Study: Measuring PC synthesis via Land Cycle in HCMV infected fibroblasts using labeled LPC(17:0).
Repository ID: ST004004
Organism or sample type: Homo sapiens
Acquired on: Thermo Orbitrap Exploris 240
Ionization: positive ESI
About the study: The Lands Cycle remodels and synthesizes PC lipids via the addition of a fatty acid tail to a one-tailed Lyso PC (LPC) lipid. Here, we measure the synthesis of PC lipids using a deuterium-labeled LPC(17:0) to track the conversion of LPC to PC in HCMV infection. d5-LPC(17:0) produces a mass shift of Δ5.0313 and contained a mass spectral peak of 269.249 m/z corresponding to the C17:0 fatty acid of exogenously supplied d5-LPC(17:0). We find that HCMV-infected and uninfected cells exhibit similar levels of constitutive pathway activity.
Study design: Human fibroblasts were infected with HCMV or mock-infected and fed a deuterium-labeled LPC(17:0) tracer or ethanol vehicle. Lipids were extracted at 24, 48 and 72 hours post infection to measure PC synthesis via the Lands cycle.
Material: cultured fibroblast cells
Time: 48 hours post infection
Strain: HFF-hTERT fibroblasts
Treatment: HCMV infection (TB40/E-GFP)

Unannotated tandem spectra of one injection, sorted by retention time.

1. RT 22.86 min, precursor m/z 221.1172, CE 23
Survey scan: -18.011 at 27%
mz = [221.1173,90.9770,165.0545,155.0604];
intensity = [1.000,0.180,0.067,0.050];

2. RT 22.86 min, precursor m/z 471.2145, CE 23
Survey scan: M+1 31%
mz = [471.2147,202.0895,431.7891,307.2847,212.8832,267.7085,285.8451];
intensity = [1.000,0.243,0.131,0.125,0.124,0.120,0.113];

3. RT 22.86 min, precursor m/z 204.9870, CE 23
mz = [204.9870,88.9783,102.8532,180.9584];
intensity = [1.000,0.253,0.189,0.126];

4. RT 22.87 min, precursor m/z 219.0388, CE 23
mz = [219.0389,143.0140,50.9192];
intensity = [1.000,0.175,0.129];

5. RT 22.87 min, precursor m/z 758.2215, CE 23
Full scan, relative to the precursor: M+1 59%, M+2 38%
mz = [299.0617,503.1068,429.0881,355.0703,359.0288,415.0373,281.0512,239.0956,221.0853,149.0451,341.0188,167.0555,225.0437,758.2179,475.0062,648.0704,98.1350,432.8418,163.0602];
intensity = [1.000,0.668,0.600,0.459,0.453,0.433,0.373,0.214,0.126,0.109,0.108,0.107,0.083,0.077,0.056,0.053,0.049,0.045,0.044];

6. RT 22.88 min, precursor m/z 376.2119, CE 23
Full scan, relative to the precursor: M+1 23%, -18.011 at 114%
mz = [376.2123,364.6758,79.9152,120.1051,92.1065,71.0555];
intensity = [1.000,0.962,0.918,0.872,0.845,0.798];

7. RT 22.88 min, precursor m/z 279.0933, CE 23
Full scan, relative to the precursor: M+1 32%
mz = [279.0930,228.9644,93.8874,90.9227];
intensity = [1.000,0.097,0.073,0.068];

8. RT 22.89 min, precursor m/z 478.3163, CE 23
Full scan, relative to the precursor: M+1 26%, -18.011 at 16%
mz = [246.8713,228.9666,160.1441,85.8858,129.0745,90.8957,68.9696];
intensity = [1.000,0.947,0.916,0.867,0.858,0.857,0.825];

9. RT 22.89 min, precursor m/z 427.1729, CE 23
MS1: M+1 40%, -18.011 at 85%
mz = [427.1720,157.9242,84.0221,110.0428,75.9528,292.8776];
intensity = [1.000,0.118,0.117,0.115,0.113,0.110];

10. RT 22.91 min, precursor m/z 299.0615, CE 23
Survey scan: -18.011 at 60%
mz = [112.1272,255.2418,252.2670];
intensity = [1.000,0.956,0.815];

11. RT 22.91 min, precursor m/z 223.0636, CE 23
mz = [223.0638,130.9002];
intensity = [1.000,0.165];

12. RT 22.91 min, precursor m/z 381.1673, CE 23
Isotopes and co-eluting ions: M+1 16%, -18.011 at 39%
mz = [381.1670,130.0835,116.9340,266.3002,187.0452,337.6992,66.9978,281.3371,93.0854];
intensity = [1.000,0.043,0.042,0.042,0.040,0.040,0.040,0.040,0.037];

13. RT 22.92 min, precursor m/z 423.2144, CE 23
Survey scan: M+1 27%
mz = [423.2143,228.9636,283.0495,90.9771,279.8365,113.8644,143.9711,328.2271];
intensity = [1.000,0.111,0.074,0.072,0.062,0.062,0.059,0.059];

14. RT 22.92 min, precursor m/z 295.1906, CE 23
mz = [164.9204,113.9639,138.1210];
intensity = [1.000,0.442,0.416];

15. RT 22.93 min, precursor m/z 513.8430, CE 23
mz = [202.0896,178.8384,91.0131,304.9039,360.1159,475.7546,132.9066];
intensity = [1.000,0.584,0.569,0.532,0.530,0.523,0.517];

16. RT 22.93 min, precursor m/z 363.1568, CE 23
mz = [363.1569,202.0896,319.8018,318.7919,54.9386,55.9894,263.8510,293.9880];
intensity = [1.000,0.288,0.208,0.202,0.182,0.161,0.153,0.146];

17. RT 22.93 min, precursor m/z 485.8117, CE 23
mz = [154.1754,388.2131,103.0585,61.8853];
intensity = [1.000,0.949,0.923,0.888];

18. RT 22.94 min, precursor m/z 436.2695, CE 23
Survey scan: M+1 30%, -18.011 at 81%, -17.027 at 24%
mz = [422.8035,332.8087,377.8063,202.0894,395.8163,404.7935,333.8147,71.9724,412.1900,59.0218,160.7972,153.1606];
intensity = [1.000,0.832,0.830,0.373,0.365,0.292,0.258,0.211,0.207,0.184,0.182,0.181];

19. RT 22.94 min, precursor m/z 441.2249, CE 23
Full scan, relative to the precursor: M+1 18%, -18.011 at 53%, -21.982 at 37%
mz = [441.2246,202.0896,228.9699,280.0082,289.9266,228.9580,373.8359,410.4787,322.0538,198.9513,265.8018,169.0171,358.3987,379.8451,236.0424,416.4648,267.2805,189.8092];
intensity = [1.000,0.057,0.042,0.038,0.026,0.026,0.026,0.026,0.026,0.026,0.025,0.025,0.025,0.025,0.024,0.024,0.023,0.022];

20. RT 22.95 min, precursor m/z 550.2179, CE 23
mz = [443.0741,361.7449,412.6642,406.7157,90.8907,227.2497,299.1258];
intensity = [1.000,0.998,0.916,0.905,0.900,0.871,0.869];

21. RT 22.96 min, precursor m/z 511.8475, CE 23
mz = [202.0895,103.9550,493.8526,130.1060,134.9444,225.2497,206.8319];
intensity = [1.000,0.773,0.704,0.692,0.646,0.606,0.564];

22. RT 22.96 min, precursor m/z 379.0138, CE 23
mz = [219.0560,260.0165,158.9483,121.9291,191.9902];
intensity = [1.000,0.894,0.876,0.868,0.803];

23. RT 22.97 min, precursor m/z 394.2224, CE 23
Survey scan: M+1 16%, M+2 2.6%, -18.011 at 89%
mz = [95.1426,84.5143,75.5144,73.8252,105.8165,55.5907,59.1623,190.7599,61.2819,64.2207,182.5889,177.1881,175.2528,78.1122,103.5847];
intensity = [1.000,0.979,0.966,0.932,0.915,0.883,0.868,0.862,0.859,0.851,0.824,0.814,0.810,0.804,0.799];

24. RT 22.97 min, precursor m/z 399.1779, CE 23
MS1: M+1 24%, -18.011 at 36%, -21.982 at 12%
mz = [399.1776,202.0896,228.9609,196.0027,164.0401,188.1845,388.4630,85.9765,115.9477,173.0178,228.9754,96.1106,90.9941];
intensity = [1.000,0.026,0.021,0.018,0.017,0.017,0.017,0.017,0.016,0.016,0.016,0.015,0.015];

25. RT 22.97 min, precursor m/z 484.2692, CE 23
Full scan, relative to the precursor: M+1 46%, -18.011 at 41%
mz = [484.2736,72.9708,181.1557,164.9210,157.0415,70.8779,428.0065];
intensity = [1.000,0.396,0.345,0.338,0.324,0.320,0.313];

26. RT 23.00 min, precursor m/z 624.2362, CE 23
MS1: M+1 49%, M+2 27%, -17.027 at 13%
mz = [164.9213,228.9592,384.9688,69.8940,310.2548,427.7784,158.0057,568.7717,586.3471,416.2150];
intensity = [1.000,0.875,0.861,0.831,0.822,0.805,0.773,0.771,0.748,0.700];

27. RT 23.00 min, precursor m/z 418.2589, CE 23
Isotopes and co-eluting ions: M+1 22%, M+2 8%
mz = [211.9292,350.8929,139.9616,215.9296,86.0169];
intensity = [1.000,0.907,0.897,0.810,0.788];

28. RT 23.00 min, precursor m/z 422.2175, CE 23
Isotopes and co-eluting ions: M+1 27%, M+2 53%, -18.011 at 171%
mz = [91.8689,416.6961,226.8844,86.1142];
intensity = [1.000,0.833,0.809,0.732];

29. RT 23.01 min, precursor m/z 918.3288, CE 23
mz = [667.2435,325.1113,894.7987,242.0705,195.1587];
intensity = [1.000,0.994,0.960,0.958,0.928];

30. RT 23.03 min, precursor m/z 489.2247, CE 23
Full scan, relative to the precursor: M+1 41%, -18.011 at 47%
mz = [489.2249,164.1884,182.1895,181.2088];
intensity = [1.000,0.045,0.043,0.042];

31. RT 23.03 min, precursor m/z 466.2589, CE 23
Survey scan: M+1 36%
mz = [249.9401,158.8537,56.9122];
intensity = [1.000,0.967,0.843];

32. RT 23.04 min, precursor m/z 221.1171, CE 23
mz = [221.1172,202.0776,90.9768,203.0844,63.8936,81.9669,91.0640];
intensity = [1.000,0.439,0.214,0.072,0.056,0.054,0.053];

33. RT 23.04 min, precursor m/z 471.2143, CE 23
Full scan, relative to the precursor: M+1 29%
mz = [471.2131,202.0777,298.3134,422.7701,80.0315,401.9430,369.1784,431.9247,113.0368];
intensity = [1.000,0.760,0.158,0.154,0.145,0.141,0.140,0.133,0.131];

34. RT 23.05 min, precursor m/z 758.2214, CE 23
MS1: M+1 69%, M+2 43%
mz = [299.0618,429.0884,503.1079,415.0369,359.0279,355.0697,281.0511,202.0772,221.0847,239.0952,167.0556,341.0180,149.0448,225.0431,758.2195,228.9605,295.1031,430.7688,184.0741,107.0057,304.8445,155.0003];
intensity = [1.000,0.768,0.516,0.477,0.468,0.430,0.306,0.302,0.218,0.182,0.117,0.108,0.097,0.092,0.088,0.067,0.062,0.056,0.056,0.052,0.051,0.050];

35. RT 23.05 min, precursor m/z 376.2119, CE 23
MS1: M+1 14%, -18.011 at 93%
mz = [202.0775,228.9663,322.6987,163.8582,133.1723,100.9165,163.1612,68.9177];
intensity = [1.000,0.355,0.231,0.218,0.192,0.189,0.178,0.171];

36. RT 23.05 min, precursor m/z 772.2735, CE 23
mz = [202.0777,88.0186,603.4971,221.0844,205.1968,181.0373,167.0339,121.0671,89.9874];
intensity = [1.000,0.184,0.177,0.175,0.165,0.157,0.155,0.154,0.154];

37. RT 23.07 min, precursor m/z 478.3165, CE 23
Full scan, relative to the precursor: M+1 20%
mz = [202.0775,203.0819,62.9880,429.8673,122.0670,123.0767,429.8145,232.7738,361.0640];
intensity = [1.000,0.199,0.165,0.162,0.156,0.149,0.147,0.144,0.143];

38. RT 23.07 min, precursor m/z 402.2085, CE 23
mz = [392.9923,65.0845,119.9098,176.1562];
intensity = [1.000,0.863,0.839,0.817];

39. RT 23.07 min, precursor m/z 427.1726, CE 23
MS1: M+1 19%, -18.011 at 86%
mz = [427.1725,202.0783,203.0837,61.9012,197.2412,322.1240,139.9905];
intensity = [1.000,0.881,0.176,0.145,0.139,0.132,0.121];

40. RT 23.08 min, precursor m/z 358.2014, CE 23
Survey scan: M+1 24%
mz = [228.9651,358.2025,116.1565,64.9773,60.9029,171.1291,141.1246,143.0618];
intensity = [1.000,0.941,0.758,0.705,0.663,0.588,0.583,0.555];

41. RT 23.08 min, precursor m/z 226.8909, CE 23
mz = [226.8908,198.1621,96.8634];
intensity = [1.000,0.734,0.663];

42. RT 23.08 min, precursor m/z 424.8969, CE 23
mz = [221.0157,376.9453,183.2125];
intensity = [1.000,0.972,0.927];

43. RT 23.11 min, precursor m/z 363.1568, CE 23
mz = [363.1569,233.0544,294.8798,63.0203,89.0778,101.1227,265.7369,90.8980,106.0391,232.2439,78.9782,52.0563];
intensity = [1.000,0.282,0.253,0.201,0.186,0.182,0.176,0.174,0.170,0.167,0.166,0.155];

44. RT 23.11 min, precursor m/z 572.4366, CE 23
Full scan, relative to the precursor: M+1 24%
mz = [367.0742,243.2469,279.1721,105.0746,471.4411,210.0617,464.5540,331.9539,206.1446,312.0165];
intensity = [1.000,0.946,0.945,0.944,0.888,0.884,0.879,0.850,0.842,0.818];

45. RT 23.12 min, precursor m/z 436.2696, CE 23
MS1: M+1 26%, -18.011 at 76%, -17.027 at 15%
mz = [223.4227,51.6702,346.0510,306.5126,95.4545,124.1825,134.8858,53.9194,61.5755,332.5466,90.5368,66.4166,121.4351];
intensity = [1.000,0.887,0.855,0.832,0.821,0.814,0.799,0.794,0.790,0.777,0.739,0.700,0.687];

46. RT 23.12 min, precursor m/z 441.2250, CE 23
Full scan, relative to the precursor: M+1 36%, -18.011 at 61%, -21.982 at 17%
mz = [441.2245,228.9693,202.0896,90.9405,280.7042,104.0038];
intensity = [1.000,0.049,0.048,0.032,0.030,0.027];

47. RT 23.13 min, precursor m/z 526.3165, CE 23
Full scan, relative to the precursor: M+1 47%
mz = [202.0896,228.9666,454.4211,430.0016,155.0692,432.2430,165.9462,69.0800];
intensity = [1.000,0.649,0.544,0.516,0.505,0.496,0.479,0.478];

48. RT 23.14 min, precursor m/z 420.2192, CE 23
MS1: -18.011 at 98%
mz = [361.7940,202.0898,52.9660,286.7272,126.1668,381.2789,386.9562,109.0265,209.0698];
intensity = [1.000,0.803,0.513,0.442,0.415,0.388,0.376,0.374,0.373];

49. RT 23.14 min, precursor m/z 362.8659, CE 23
mz = [233.0546,228.9701,294.8783,276.0688,222.2496];
intensity = [1.000,0.906,0.868,0.766,0.660];

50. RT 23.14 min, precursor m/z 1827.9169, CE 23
mz = [183.6173,1422.4304,285.6144,439.4372,412.9663,284.1367,228.2661,157.9718,250.7723,618.9357,276.3283,678.3489,150.3847];
intensity = [1.000,0.997,0.966,0.965,0.952,0.951,0.931,0.919,0.903,0.883,0.882,0.858,0.818];

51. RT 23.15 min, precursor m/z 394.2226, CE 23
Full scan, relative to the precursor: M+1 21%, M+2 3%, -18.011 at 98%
mz = [53.0332,246.2832,217.9687,100.0027,74.0538];
intensity = [1.000,0.994,0.960,0.960,0.857];
